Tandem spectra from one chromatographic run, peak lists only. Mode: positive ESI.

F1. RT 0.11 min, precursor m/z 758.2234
- 299.0631 (100)
- 91.0582 (72)
- 167.0559 (43)
- 73.0476 (43)
- 359.0288 (36)
- 225.0434 (21)
- 149.0456 (20)
- 503.1085 (20)
- 239.0940 (18)
- 344.9780 (12)
- 281.0526 (12)
- 429.0905 (11)
- 355.0720 (9)
- 283.0332 (9)
- 758.2181 (7)
- 300.0634 (7)
- 428.1527 (6)

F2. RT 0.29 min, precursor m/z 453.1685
- 413.2669 (100)
- 453.1679 (37)
- 59.0614 (13)
- 301.1422 (5)
- 89.0602 (5)

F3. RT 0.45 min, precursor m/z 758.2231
- 299.0623 (100)
- 91.0581 (92)
- 167.0551 (51)
- 225.0423 (33)
- 73.0477 (32)
- 359.0298 (29)
- 503.1067 (26)
- 149.0452 (25)
- 239.0950 (14)
- 281.0539 (12)
- 342.9940 (12)
- 344.9736 (12)
- 283.0301 (10)
- 355.0706 (9)
- 285.0083 (9)
- 429.0933 (9)
- 415.0392 (8)
- 300.0606 (8)
- 660.3869 (8)
- 303.1237 (8)
- 310.6646 (7)
- 266.8433 (7)
- 242.2877 (6)
- 249.2967 (6)
- 118.0053 (6)
- 63.9285 (5)

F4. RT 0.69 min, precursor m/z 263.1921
- 164.9303 (100)
- 263.1919 (59)
- 129.1318 (40)
- 131.1384 (36)
- 130.1417 (26)
- 80.9485 (17)
- 127.1250 (14)
- 142.9485 (14)
- 245.1815 (12)
- 205.0688 (8)
- 82.9457 (4)

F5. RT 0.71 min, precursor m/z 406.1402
- 82.9456 (100)
- 80.9486 (64)
- 164.9305 (35)
- 96.9225 (31)
- 210.8699 (15)
- 349.1839 (9)
- 158.9643 (8)
- 135.0033 (7)
- 83.0223 (7)
- 292.1452 (7)
- 291.0449 (6)
- 347.1699 (5)
- 222.8499 (5)
- 122.0816 (5)
- 280.8479 (4)
- 244.8709 (4)

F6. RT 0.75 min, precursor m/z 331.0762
- 331.0761 (100)
- 164.9303 (22)
- 82.9456 (17)
- 80.9486 (10)
- 147.0532 (7)
- 144.0634 (3)
- 59.0613 (3)
- 288.9816 (3)
- 210.8696 (3)
- 142.9484 (2)
- 263.1487 (2)
- 162.0766 (2)
- 273.0352 (1)
- 148.0566 (1)
- 96.9224 (1)
- 184.0405 (1)
- 83.0224 (1)
- 289.9836 (1)
- 135.0030 (1)

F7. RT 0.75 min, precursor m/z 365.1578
- 365.1574 (100)
- 80.9486 (96)
- 82.9457 (20)
- 59.0613 (13)
- 180.9909 (9)
- 198.8627 (8)
- 181.0950 (8)
- 306.0446 (7)
- 196.8657 (7)
- 206.8760 (6)
- 186.0740 (4)

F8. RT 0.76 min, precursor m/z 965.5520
- 965.5514 (100)
- 80.9486 (13)
- 96.9224 (6)
- 82.9457 (4)
- 244.8705 (3)
- 164.9305 (3)
- 206.8759 (1)
- 180.9044 (1)
- 304.8260 (1)
- 291.0464 (1)
- 960.8514 (1)
- 186.9126 (1)
- 206.8951 (1)
- 98.9201 (1)
- 208.8719 (1)
- 335.6895 (1)
- 519.3674 (1)
- 449.9370 (1)
- 290.9677 (1)

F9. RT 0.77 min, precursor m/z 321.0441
- 321.0439 (100)
- 279.0395 (14)
- 80.9485 (6)
- 135.0034 (6)
- 186.0738 (6)
- 280.0426 (3)
- 82.9457 (3)
- 164.9300 (2)
- 205.0680 (2)
- 187.0580 (1)
- 263.1495 (1)

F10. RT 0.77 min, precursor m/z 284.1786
- 284.1793 (100)
- 80.9486 (88)
- 115.0217 (29)
- 243.1107 (19)
- 90.9773 (14)
- 164.9307 (7)
- 98.9195 (6)
- 87.0271 (6)
- 158.9642 (6)
- 160.0428 (5)
- 96.9225 (5)
- 149.0187 (4)
- 123.0421 (4)
- 143.0163 (4)
- 266.0515 (4)

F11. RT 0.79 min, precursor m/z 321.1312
- 321.1316 (100)
- 279.0400 (11)
- 280.0436 (4)
- 186.0743 (3)
- 135.0039 (2)
- 187.0575 (2)
- 80.9485 (1)
- 82.9456 (1)

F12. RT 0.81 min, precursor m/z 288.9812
- 147.0532 (100)
- 80.9486 (25)
- 288.9815 (13)
- 162.0768 (12)
- 206.8758 (4)

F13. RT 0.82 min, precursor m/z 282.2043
- 250.1781 (100)
- 282.2047 (47)
- 119.0496 (20)
- 96.9225 (15)
- 164.9305 (11)
- 251.1812 (7)
- 209.0791 (6)
- 59.0612 (4)
- 98.9198 (4)

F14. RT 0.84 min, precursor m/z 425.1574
- 80.9486 (100)
- 288.9813 (15)
- 365.1935 (14)

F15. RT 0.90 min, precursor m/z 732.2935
- 409.1629 (100)
- 410.1663 (11)
- 346.1203 (10)

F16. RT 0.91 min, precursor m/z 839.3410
- 453.1682 (100)
- 425.1369 (45)
- 437.1945 (16)
- 454.1714 (11)
- 426.1399 (6)

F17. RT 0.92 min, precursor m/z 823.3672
- 437.1943 (100)
- 409.1628 (20)
- 438.1976 (12)

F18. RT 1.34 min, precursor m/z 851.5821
- 59.0613 (100)
- 851.5826 (13)
- 102.1285 (12)

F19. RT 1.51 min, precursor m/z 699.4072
- 699.4058 (100)
- 473.0355 (1)
- 226.8257 (1)

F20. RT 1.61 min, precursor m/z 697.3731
- 59.0613 (100)
- 697.3702 (15)

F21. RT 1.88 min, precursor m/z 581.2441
- 581.2433 (100)
- 337.0247 (54)
- 525.1806 (53)
- 83.0498 (37)
- 184.0746 (24)
- 147.1170 (23)
- 57.0708 (20)
- 393.0867 (18)
- 104.1075 (16)
- 469.1175 (16)
- 239.0467 (15)
- 141.0700 (8)
- 102.1281 (7)
- 526.1823 (4)
- 490.6610 (4)
- 220.0665 (4)
- 320.3828 (4)
- 92.0913 (3)
- 73.0768 (3)
- 102.9228 (3)
- 59.0616 (3)

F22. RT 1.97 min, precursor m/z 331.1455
- 235.1483 (100)
- 220.1250 (96)
- 331.1467 (37)
- 223.1482 (10)
- 147.0803 (9)
- 236.1517 (8)
- 236.1199 (5)
- 221.1281 (5)
- 220.1045 (5)
- 225.0681 (4)
- 131.0858 (4)

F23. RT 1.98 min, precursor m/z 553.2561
- 553.2573 (100)
- 88.1128 (45)
- 419.1835 (6)
- 89.1163 (2)

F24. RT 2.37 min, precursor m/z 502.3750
- 88.1129 (100)
- 502.3800 (67)
- 89.0606 (34)
- 95.0861 (27)
- 485.3487 (22)
- 341.2319 (21)
- 133.1019 (20)
- 57.0708 (20)
- 59.0612 (17)
- 327.2540 (15)
- 359.2068 (15)
- 71.0864 (15)
- 149.0967 (8)
- 121.0654 (7)
- 85.1017 (6)
- 133.0860 (5)
- 127.1123 (5)
- 165.0913 (5)
- 91.0549 (4)
- 203.1722 (4)
- 431.1618 (4)

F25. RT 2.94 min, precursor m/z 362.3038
- 362.3018 (100)
- 129.0186 (60)
- 185.0815 (25)
- 183.8022 (5)
- 261.1682 (4)
- 73.1059 (4)
- 93.0304 (4)

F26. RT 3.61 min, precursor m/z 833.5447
- 219.1748 (100)
- 163.1119 (27)
- 704.3912 (11)
- 324.1188 (11)
- 380.1783 (8)
- 220.1787 (5)
- 184.0734 (5)

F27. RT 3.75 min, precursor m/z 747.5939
- 747.5956 (100)
- 89.0606 (10)
- 364.3218 (9)
- 59.0613 (8)
- 71.0863 (6)
- 140.8658 (6)
- 98.1169 (5)
- 103.9977 (5)

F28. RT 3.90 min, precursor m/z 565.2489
- 223.0523 (100)
- 509.1875 (69)
- 104.1077 (62)
- 279.1155 (36)
- 57.0708 (35)
- 565.2502 (32)
- 453.1238 (28)
- 271.2059 (21)
- 335.1779 (18)
- 159.0811 (18)
- 215.1434 (18)
- 241.0621 (17)
- 397.0599 (14)
- 184.0738 (12)
- 510.1895 (11)
- 86.0972 (10)
- 147.0206 (10)
- 143.0859 (9)
- 175.0156 (8)
- 147.1166 (8)
- 125.0002 (7)
- 141.0703 (7)
- 205.0421 (6)
- 297.1263 (6)

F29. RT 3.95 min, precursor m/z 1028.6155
- 621.3113 (100)
- 223.0526 (40)
- 509.1861 (37)
- 279.1150 (21)
- 453.1231 (16)
- 149.0238 (13)
- 622.3128 (12)
- 565.2490 (12)
- 271.2057 (10)
- 241.0626 (8)
- 215.1432 (8)
- 397.0621 (5)

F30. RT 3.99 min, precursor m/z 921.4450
- 643.2933 (100)
- 301.1415 (44)
- 644.2989 (13)

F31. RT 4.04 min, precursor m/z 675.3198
- 675.3201 (100)
- 165.0314 (11)
- 353.1896 (5)
- 323.1388 (4)
- 147.0205 (1)
- 310.7073 (1)
- 639.0521 (1)
- 126.8917 (1)
- 57.0706 (1)
- 243.2530 (1)
- 135.0212 (1)
- 51.9448 (1)

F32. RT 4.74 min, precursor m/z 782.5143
- 219.1747 (100)
- 260.1647 (42)
- 346.1767 (17)
- 217.1589 (17)
- 102.1284 (9)
- 203.1432 (9)
- 564.3433 (8)
- 303.1702 (8)
- 220.1781 (6)
- 161.0961 (6)
- 782.5088 (5)

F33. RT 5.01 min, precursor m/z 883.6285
- 413.2672 (100)
- 493.3516 (91)
- 494.3549 (14)
- 414.2714 (13)
- 327.2537 (13)
- 127.1123 (11)
- 301.1427 (10)
- 349.2361 (8)

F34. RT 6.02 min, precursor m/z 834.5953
- 236.2373 (100)
- 264.2699 (51)
- 492.4785 (50)
- 224.2377 (12)
- 254.2491 (8)
- 669.4741 (8)
- 130.1728 (7)
- 187.0574 (7)
- 329.6602 (7)
- 93.0977 (6)
- 69.9089 (6)

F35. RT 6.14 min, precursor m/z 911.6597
- 413.2669 (100)
- 521.3833 (86)
- 414.2714 (12)
- 522.3823 (12)
- 355.2844 (10)
- 301.1414 (9)
- 377.2664 (5)

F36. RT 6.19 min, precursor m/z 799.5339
- 184.0739 (100)
- 521.3832 (94)
- 301.1417 (59)
- 86.0972 (19)
- 522.3840 (17)
- 57.0708 (5)
- 125.0001 (5)
- 355.2866 (4)
- 185.0774 (4)
- 748.5016 (4)

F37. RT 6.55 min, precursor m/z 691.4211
- 184.0737 (100)
- 413.2681 (17)
- 86.0972 (16)
- 185.0776 (15)
- 301.1411 (12)
- 125.0001 (10)

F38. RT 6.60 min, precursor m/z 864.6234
- 184.0739 (100)
- 86.0972 (18)
- 806.5713 (16)
- 125.0004 (9)

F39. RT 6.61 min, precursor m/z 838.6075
- 184.0739 (100)
- 86.0972 (18)
- 780.5556 (12)
- 125.0003 (8)

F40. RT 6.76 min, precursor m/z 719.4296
- 719.4279 (100)
- 184.0740 (35)
- 282.2795 (16)
- 136.0684 (8)
- 603.0486 (8)
- 424.9648 (8)
- 367.4042 (7)
- 258.7232 (7)
- 118.8646 (7)

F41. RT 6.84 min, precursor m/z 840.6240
- 184.0739 (100)
- 86.0972 (16)
- 782.5719 (14)
- 125.0003 (10)

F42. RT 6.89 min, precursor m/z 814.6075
- 184.0738 (100)
- 86.0972 (16)
- 756.5557 (14)
- 125.0002 (8)

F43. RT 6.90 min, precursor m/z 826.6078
- 184.0739 (100)
- 86.0973 (22)
- 768.5564 (13)
- 125.0004 (10)

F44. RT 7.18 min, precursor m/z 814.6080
- 184.0738 (100)
- 86.0973 (14)
- 756.5574 (10)
- 125.0002 (10)

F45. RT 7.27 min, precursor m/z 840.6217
- 184.0739 (100)
- 86.0972 (17)
- 782.5706 (16)
- 125.0002 (10)

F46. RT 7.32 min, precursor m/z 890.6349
- 184.0738 (100)
- 86.0972 (21)
- 832.5859 (15)
- 125.0002 (12)
- 833.5886 (5)

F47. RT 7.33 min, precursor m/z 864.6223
- 184.0738 (100)
- 86.0972 (18)
- 806.5710 (16)
- 125.0003 (9)
- 807.5747 (5)

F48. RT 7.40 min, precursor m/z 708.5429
- 184.0738 (100)
- 185.0774 (24)
- 86.0972 (19)
- 186.0782 (12)
- 125.0003 (11)
- 87.1005 (5)
- 60.0817 (4)

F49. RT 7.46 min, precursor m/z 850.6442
- 184.0738 (100)
- 86.0972 (14)
- 792.5908 (14)
- 125.0003 (9)

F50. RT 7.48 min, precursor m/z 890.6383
- 184.0739 (100)
- 86.0972 (18)
- 832.5867 (18)
- 125.0003 (9)
- 833.5897 (4)

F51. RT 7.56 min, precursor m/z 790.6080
- 184.0737 (100)
- 86.0971 (18)
- 732.5541 (16)
- 125.0002 (7)

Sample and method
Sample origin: Homo sapiens
Method: positive mode (ESI+)
Extract: chloroform/methanol (2:1)
Material: plasma
Study: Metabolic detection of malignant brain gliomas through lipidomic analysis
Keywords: Malignant brain gliomas, Lipidomics
Repository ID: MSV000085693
